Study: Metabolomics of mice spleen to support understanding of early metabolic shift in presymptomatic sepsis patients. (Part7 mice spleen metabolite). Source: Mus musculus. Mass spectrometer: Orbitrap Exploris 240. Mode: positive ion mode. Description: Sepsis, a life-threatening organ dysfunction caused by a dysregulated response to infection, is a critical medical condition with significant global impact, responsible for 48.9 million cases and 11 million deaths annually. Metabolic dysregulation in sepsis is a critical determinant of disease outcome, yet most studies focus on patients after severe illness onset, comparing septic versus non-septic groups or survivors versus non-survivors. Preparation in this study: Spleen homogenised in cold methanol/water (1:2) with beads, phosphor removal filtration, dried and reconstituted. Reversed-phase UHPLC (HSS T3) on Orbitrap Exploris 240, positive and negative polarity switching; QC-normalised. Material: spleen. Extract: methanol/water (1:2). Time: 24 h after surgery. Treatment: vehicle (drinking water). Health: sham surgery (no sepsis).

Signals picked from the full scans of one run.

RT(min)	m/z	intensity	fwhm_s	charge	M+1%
8.75	163.075	2.9e5	5	-	-
8.76	212.201	5.4e5	4	-	-
8.76	161.096	5.0e5	5	-	-
8.76	682.290	5.0e5	60	-	-
8.76	98.984	3.9e5	3	-	-
8.76	177.127	3.2e5	5	-	-
8.81	429.340	2.0e6	3	-	-
8.81	540.269	1.5e6	3	1	37
8.81	467.239	1.2e6	4	1	34
8.81	213.149	1.2e6	3	-	-
8.81	841.653	1.1e6	3	-	-
8.81	451.276	1.1e6	4	1	28
8.81	376.293	1.0e6	4	-	-
8.81	863.587	9.1e5	3	1	42
8.81	759.573	7.9e5	80	1	27
8.81	413.320	6.9e5	3	-	-
8.81	879.551	5.9e5	3	-	-
8.81	581.233	5.7e5	4	-	-
8.81	868.656	5.4e5	3	1	44
8.81	412.335	4.3e5	3	-	-
8.81	474.354	4.1e5	3	-	-
8.81	94.180	3.9e5	3	-	-
8.81	107.588	3.6e5	3	-	-
8.81	457.358	3.5e5	3	-	-
8.81	503.290	3.4e5	4	-	-
8.81	499.264	2.8e5	3	-	-
8.81	497.272	2.7e5	3	-	-
8.82	315.301	1.7e6	4	1	18
8.82	444.362	1.6e6	4	1	29
8.82	202.078	1.5e6	8	1	13
8.82	316.321	8.0e5	3	-	-
8.82	267.172	5.2e5	4	-	-
8.82	613.170	3.3e5	4	1	51
8.82	513.244	3.3e5	3	-	-
8.83	784.554	7.1e5	3	-	-
8.83	349.259	6.6e5	4	-	-
8.83	778.597	6.5e5	2	-	-
8.83	203.086	4.8e5	5	-	-
8.84	310.310	1.3e6	13	1	21
8.84	257.211	1.3e6	4	1	15
8.84	366.285	8.7e5	4	-	-
8.84	397.237	3.2e5	2	-	-
8.84	310.201	3.1e5	3	-	-
8.85	335.125	1.5e6	3	1	19
8.85	387.214	6.8e5	3	1	18
8.85	239.070	3.6e5	3	-	-
8.85	380.301	3.1e5	3	-	-
8.86	265.216	5.2e5	3	-	-
8.86	248.258	4.4e5	4	-	-
8.87	195.102	5.0e5	3	-	-
8.88	266.209	1.3e6	3	1	16
8.88	269.247	5.4e5	5	-	-
8.88	223.096	3.6e5	4	-	-
8.90	332.292	3.1e5	8	-	-
8.90	309.119	2.8e5	3	-	-
8.92	361.222	1.8e6	4	1	20
8.92	383.204	8.5e5	4	1	19
8.92	129.055	6.8e5	3	-	-
8.92	203.128	4.1e5	4	-	-
8.92	378.249	3.0e5	3	-	-
8.93	389.112	2.6e6	3	1	30
8.93	297.082	2.1e6	3	-	-
8.93	167.055	6.5e5	3	-	-
8.93	298.082	4.1e5	3	-	-
8.93	281.173	3.9e5	3	-	-
8.93	299.062	3.1e5	3	-	-
8.94	222.183	1.5e6	3	1	10
8.94	223.064	9.5e5	3	-	-
8.94	371.101	5.7e5	4	1	31
8.94	87.083	3.0e5	10	-	-
8.94	299.079	2.8e5	3	-	-
8.97	181.049	4.9e5	4	-	-
8.97	317.115	3.8e5	4	-	-
8.97	359.291	3.4e5	3	-	-
8.98	233.211	4.8e5	3	-	-
8.99	185.117	2.1e6	5	1	12
8.99	332.331	3.0e5	4	-	-
9.01	217.143	2.9e5	5	-	-
9.01	277.237	2.8e5	3	-	-
9.02	399.235	6.3e5	4	-	-
9.02	359.243	3.0e5	4	-	-
9.04	271.227	1.4e6	4	1	15
9.04	285.242	7.8e5	4	1	21
9.05	297.204	3.1e6	4	1	15
9.05	275.222	7.3e5	5	-	-
9.06	191.086	2.4e6	3	1	13
9.06	233.190	8.2e5	3	-	-
9.06	275.258	6.6e5	4	-	-
9.06	292.285	6.5e5	4	-	-
9.06	355.215	3.5e5	4	-	-
9.07	397.237	6.1e5	6	-	-
9.08	380.301	2.9e6	5	1	23
9.08	719.492	8.1e5	3	1	42
9.08	392.281	6.1e5	5	-	-
9.08	357.244	5.0e5	5	-	-
9.08	415.248	3.7e5	7	-	-
9.08	406.297	3.6e5	4	-	-
9.08	375.254	3.1e5	5	-	-
9.10	97.076	1.3e6	335	-	-
9.12	321.167	7.3e5	3	-	-
9.12	297.082	3.9e5	4	-	-
9.13	200.201	1.3e6	4	-	-
9.14	416.367	1.4e6	4	1	25
9.14	363.320	3.6e5	3	-	-
9.14	421.323	3.0e5	3	-	-
9.17	247.227	8.4e5	6	1	15
9.17	255.232	3.6e5	12	-	-
9.18	440.268	2.4e6	4	1	23
9.18	423.241	5.6e5	4	-	-
9.18	709.335	3.3e5	4	-	-
9.18	467.205	2.8e5	4	-	-
9.19	443.205	2.0e6	4	1	19
9.19	336.311	1.9e6	4	1	21
9.19	421.223	1.2e6	4	1	17
9.19	416.268	1.0e6	4	1	21
9.19	319.284	8.2e5	4	-	-
9.19	459.179	7.2e5	4	1	22
9.19	746.615	4.1e5	15	-	-
9.19	326.378	3.9e5	3	-	-
9.19	709.436	3.4e5	9	-	-
9.20	291.253	1.3e6	9	1	17
9.20	396.332	3.7e5	9	-	-
9.21	308.280	5.7e5	8	1	16
9.21	352.306	5.4e5	9	1	22
9.21	335.279	5.1e5	9	1	19
9.22	273.185	1.4e6	4	1	21
9.24	834.333	3.0e5	13	-	-
9.25	746.456	4.4e5	4	-	-
9.26	571.418	2.7e6	3	1	34
9.26	313.178	2.3e6	5	1	16
9.26	359.243	2.0e6	5	1	19
9.26	394.280	1.2e6	5	1	25
9.26	468.309	8.0e5	3	-	-
9.26	788.038	5.8e5	5	-	-
9.26	95.085	4.5e5	5	-	-
9.26	787.925	4.2e5	5	-	-
9.26	788.147	3.6e5	5	-	-
9.26	834.393	3.6e5	5	-	-
9.26	301.218	3.5e5	4	-	-
9.26	415.210	3.4e5	6	-	-
9.26	787.981	3.4e5	5	-	-
9.26	306.264	3.1e5	5	-	-
9.27	183.174	2.1e6	3	1	15
9.27	292.248	1.5e6	3	1	17
9.27	310.238	6.3e5	3	-	-
9.27	318.244	5.6e5	4	-	-
9.27	323.200	5.0e5	3	-	-
9.27	109.101	4.7e5	5	-	-
9.27	886.353	3.5e5	5	-	-
9.27	709.282	3.3e5	6	-	-
9.27	372.347	3.0e5	3	-	-
9.27	201.185	2.9e5	3	-	-
9.27	886.293	2.8e5	6	-	-
9.28	487.231	1.0e6	4	1	24
9.28	465.249	1.0e6	4	1	31
9.28	363.311	7.2e5	4	-	-
9.28	746.562	4.0e5	15	-	-
9.28	385.293	3.8e5	3	-	-
9.28	503.205	3.6e5	4	-	-
9.28	787.871	3.1e5	3	-	-
9.29	268.227	1.1e6	4	1	15
9.29	191.179	8.8e5	4	-	-
9.29	233.190	3.4e5	3	-	-
9.31	373.306	6.5e5	4	-	-
9.35	531.257	4.9e5	3	-	-
9.36	504.320	3.1e6	4	1	27
9.36	387.274	5.8e5	9	1	20
9.36	429.319	5.7e5	4	1	21
9.38	542.324	4.0e5	3	-	-
9.39	615.456	3.1e5	23	-	-
9.40	390.358	3.3e5	11	-	-
9.41	427.267	2.9e6	7	1	25
9.41	422.311	1.9e6	5	1	22
9.41	397.271	8.2e5	12	1	25
9.41	405.285	7.9e5	5	1	19
9.42	376.342	1.7e6	11	1	26
9.42	548.346	1.6e6	4	1	23
9.42	271.190	3.8e5	5	-	-
9.42	719.446	3.6e5	3	2	71
9.43	341.305	1.6e6	11	1	26
9.43	697.432	3.8e5	8	2	83
9.44	344.226	3.4e5	10	-	-
9.46	371.327	1.1e6	4	1	28
9.46	675.419	6.4e5	6	2	67
9.48	653.406	8.5e5	6	2	77
9.49	512.416	2.6e6	4	1	29
9.49	592.373	1.2e6	4	1	32
9.49	631.393	1.2e6	6	2	71
9.51	587.367	1.9e6	7	2	71
9.51	609.380	1.6e6	7	2	66
9.52	258.243	9.3e5	6	1	15
9.53	565.353	2.2e6	7	2	67
9.54	247.227	2.7e6	3	1	16
9.54	403.233	2.4e6	4	1	20
9.54	543.340	2.4e6	8	2	68
9.54	556.442	1.3e6	4	1	32
9.54	636.399	1.0e6	4	1	39
9.54	425.215	9.7e5	3	1	20
9.54	107.070	9.1e5	5	-	-
9.54	329.160	8.7e5	4	-	-
9.54	269.209	3.1e5	4	-	-
9.54	572.437	2.8e5	4	-	-
9.55	528.411	2.8e5	4	-	-
9.56	521.327	2.4e6	9	2	66
9.56	484.384	3.9e5	3	-	-
9.58	494.324	2.3e6	4	1	27
9.58	499.314	2.0e6	9	2	62
9.58	291.253	1.2e6	4	1	15
9.58	680.425	7.3e5	5	1	40
9.58	600.468	5.7e5	5	1	35
9.58	396.332	5.4e5	3	1	22
9.58	308.280	4.7e5	4	-	-
9.58	335.279	4.2e5	4	-	-
9.58	352.306	4.1e5	4	-	-
9.58	440.358	3.7e5	4	-	-
9.59	284.331	5.6e5	7	-	-
9.60	477.301	1.8e6	9	2	56
9.60	936.568	5.1e5	8	1	57
9.61	455.288	1.0e6	9	2	58
9.61	330.337	5.8e5	4	1	18
9.62	325.199	1.9e6	4	1	17
9.62	285.206	1.6e6	4	1	17
9.62	892.542	7.3e5	8	1	56
9.62	724.451	4.3e5	4	1	44
9.63	848.516	1.1e6	9	1	52
9.63	433.274	4.2e5	9	2	58
9.65	427.267	2.9e6	5	1	21
9.65	804.490	1.4e6	9	1	51
9.65	422.311	1.3e6	5	1	30
9.66	760.463	1.3e6	9	1	59
9.66	405.285	8.0e5	5	1	28
9.66	375.290	5.0e5	4	2	34
9.66	593.442	3.1e5	17	2	61
9.67	309.204	2.0e6	7	1	18
9.67	217.143	1.6e6	4	1	12
9.67	203.128	1.5e6	4	-	-
9.67	185.117	1.0e6	5	1	10
9.67	231.159	8.0e5	5	-	-
9.67	318.264	6.4e5	7	-	-
9.68	716.437	1.3e6	9	1	42
9.68	397.304	4.2e5	4	2	50
9.70	672.411	9.5e5	9	1	46
9.72	628.384	7.6e5	9	1	40
9.73	584.358	5.6e5	10	1	51
9.74	372.347	4.7e5	3	-	-
9.74	540.332	3.7e5	9	-	-
9.75	444.362	3.8e5	4	1	39
9.82	227.201	3.1e5	5	-	-
9.88	494.324	3.1e5	5	1	26
9.90	343.332	7.1e5	4	1	20
9.95	285.242	3.2e5	9	-	-
9.97	568.340	2.7e6	4	1	32
9.98	463.131	1.5e6	4	1	42
9.98	480.157	4.2e5	4	1	44
9.98	371.101	4.0e5	5	-	-
9.98	445.120	3.6e5	4	1	29
9.98	297.082	3.1e5	4	-	-
10.03	402.358	2.0e6	5	1	23
10.03	566.322	1.1e6	4	1	33
10.04	542.322	6.5e5	4	1	24
10.05	272.258	1.3e6	4	1	16
10.05	294.241	3.1e5	5	-	-
10.06	353.230	3.7e5	9	-	-
10.16	228.232	9.4e5	4	1	16
10.19	313.274	4.8e5	12	-	-
10.20	299.258	7.9e5	9	1	18
10.25	261.242	6.3e5	4	-	-
10.27	568.340	3.2e5	4	1	36
10.28	363.172	8.1e5	4	1	22
10.28	385.154	4.4e5	4	1	24
10.29	283.263	3.7e5	135	-	-
10.30	194.115	4.5e5	6	-	-
10.34	544.340	1.4e6	5	1	31
10.40	520.340	1.1e6	5	1	24
10.40	570.356	3.7e5	5	1	47
10.45	471.236	5.4e5	4	1	18
10.45	444.299	3.4e5	5	-	-
10.45	449.254	3.1e5	5	-	-
10.46	364.342	5.8e5	5	1	25
10.46	371.101	4.5e5	4	1	33
10.51	228.232	4.2e5	7	-	-
10.55	644.494	3.8e5	5	1	35
10.57	600.468	4.7e5	10	-	-
10.60	488.325	8.0e5	5	1	25
10.60	408.368	5.8e5	5	1	32
10.60	556.442	5.8e5	7	1	27
10.60	379.238	5.1e5	5	1	27
10.60	515.263	3.3e5	5	-	-
10.60	250.086	3.2e5	5	-	-
10.61	496.340	4.4e5	5	1	27
10.62	546.356	8.0e5	5	1	27
10.64	172.133	8.4e5	7	1	11
10.64	303.253	8.4e5	5	1	15
10.64	194.115	6.9e5	6	-	-
10.65	325.235	1.9e6	5	1	17
10.65	285.242	7.5e5	4	1	19
10.67	424.363	3.4e5	11	-	-
10.72	532.351	7.3e5	5	1	24
10.72	688.521	2.9e5	6	1	35
10.73	452.395	7.1e5	5	1	29
10.73	705.437	3.0e5	6	2	71
10.75	683.424	4.4e5	5	2	69
10.78	661.411	4.8e5	7	2	78
10.82	639.398	5.8e5	6	2	81
10.83	512.416	5.3e5	7	-	-
10.84	617.385	7.4e5	6	2	77
10.84	496.421	7.0e5	5	1	30
10.84	576.378	3.4e5	5	1	25
10.84	368.425	3.4e5	65	-	-
10.86	468.389	4.9e5	6	1	27
10.86	336.326	3.3e5	11	-	-
10.87	595.371	9.0e5	5	2	74
10.90	573.358	1.1e6	6	2	64
10.95	551.345	8.3e5	6	2	94
10.95	540.447	4.2e5	5	1	35
10.96	399.358	4.6e5	5	1	26
10.97	529.332	7.5e5	6	2	70
10.99	732.547	3.5e5	5	1	34
11.01	507.319	6.2e5	5	2	63
11.03	688.521	4.4e5	5	1	37
11.03	255.232	3.8e5	7	-	-
11.04	253.214	7.6e5	4	1	15
11.05	644.494	6.0e5	5	1	38
11.05	485.306	3.8e5	6	-	-
11.08	522.355	9.3e5	9	1	27
11.08	600.468	8.0e5	5	1	33
11.09	908.552	3.2e5	7	1	73
11.11	556.442	9.7e5	5	1	35
11.12	391.284	3.1e6	12	1	29
11.12	413.266	9.9e5	12	1	26
11.13	512.416	1.1e6	5	1	30
11.13	864.525	4.1e5	6	1	57
11.15	661.312	2.9e5	101	-	-
11.17	820.500	4.5e5	6	1	53
11.18	275.258	2.1e6	5	1	18
11.18	468.390	1.3e6	5	1	25
11.18	292.285	3.5e5	5	-	-
11.19	659.288	3.5e5	5	-	-
11.19	637.305	3.0e5	6	-	-
11.20	654.332	1.8e6	6	1	39
11.20	424.363	1.3e6	5	1	29
11.21	380.337	9.5e5	5	1	24
11.21	363.311	5.9e5	5	1	25
11.21	776.473	4.5e5	6	1	53
11.22	319.284	9.9e5	5	1	22
11.22	336.311	6.5e5	5	1	25
11.24	677.335	1.6e6	106	-	-
11.25	732.447	3.7e5	7	1	56
11.28	269.247	3.8e5	6	1	22
11.28	699.267	3.1e5	99	-	-
11.30	688.421	3.2e5	6	1	49
11.36	682.290	2.1e6	111	-	-
11.36	572.371	4.4e5	5	-	-
11.41	698.264	9.9e5	119	-	-
11.41	660.308	8.9e5	107	-	-
11.41	683.293	6.7e5	113	-	-
11.41	746.563	3.0e5	8	1	40
11.42	702.537	3.9e5	9	1	47
11.46	658.510	5.9e5	8	1	40
11.47	678.338	5.2e5	103	-	-
11.50	614.484	7.4e5	9	1	38
11.54	570.458	9.0e5	8	1	36
11.54	553.408	5.0e5	24	1	34
11.56	526.431	9.1e5	8	1	30
11.58	522.355	3.9e5	5	1	25
11.60	482.405	7.9e5	8	1	30
11.63	438.379	5.4e5	10	1	35
11.64	371.363	2.9e5	6	-	-
11.65	255.232	4.5e5	7	-	-
11.68	315.253	4.8e5	7	1	24
11.74	371.316	1.2e6	12	1	25
11.74	702.536	3.7e5	8	-	-
11.75	554.176	7.1e5	5	1	58
11.75	371.101	3.7e5	5	1	26
11.84	430.389	6.8e5	6	1	31
11.85	570.458	7.4e5	8	1	32
11.90	526.431	7.7e5	8	1	32
11.91	440.410	1.7e6	5	1	31
11.95	482.405	7.1e5	8	1	28
11.97	394.353	3.0e5	10	-	-
11.99	300.290	4.0e5	6	1	24
12.04	598.453	3.0e5	9	1	36
12.11	554.429	3.4e5	8	1	26
12.18	510.400	3.1e5	10	1	27
12.19	278.245	8.1e5	6	1	18
12.32	526.431	3.2e5	7	1	28
12.34	479.371	3.4e5	33	1	30
12.37	482.405	2.7e5	8	1	30
12.40	331.284	5.2e5	7	1	18
12.40	313.274	4.1e5	9	1	23
12.41	438.379	2.7e5	8	-	-
12.42	353.266	1.3e6	7	1	19
12.42	289.274	2.9e5	13	-	-
12.72	628.499	2.9e5	12	1	38
12.77	584.473	3.9e5	12	1	32
12.83	540.447	4.3e5	13	1	35
12.87	496.421	4.1e5	14	1	30
12.91	452.395	3.1e5	14	1	31
12.92	282.279	1.1e6	7	1	24
13.00	374.307	3.6e5	6	1	21
13.01	348.311	2.1e6	6	1	20
13.01	369.240	1.7e6	6	1	20
13.01	683.543	6.4e5	5	1	40
13.01	362.326	4.5e5	6	1	24
13.01	239.237	4.0e5	6	-	-
13.02	806.569	7.7e5	89	1	53
13.98	496.421	3.0e5	7	1	29
14.04	452.395	2.9e5	8	1	29
14.08	654.259	5.6e5	49	-	-
14.09	649.303	3.2e5	47	-	-
14.65	312.326	2.8e6	15	1	24
14.82	412.378	2.7e5	8	1	27
14.91	628.195	3.4e5	8	-	-
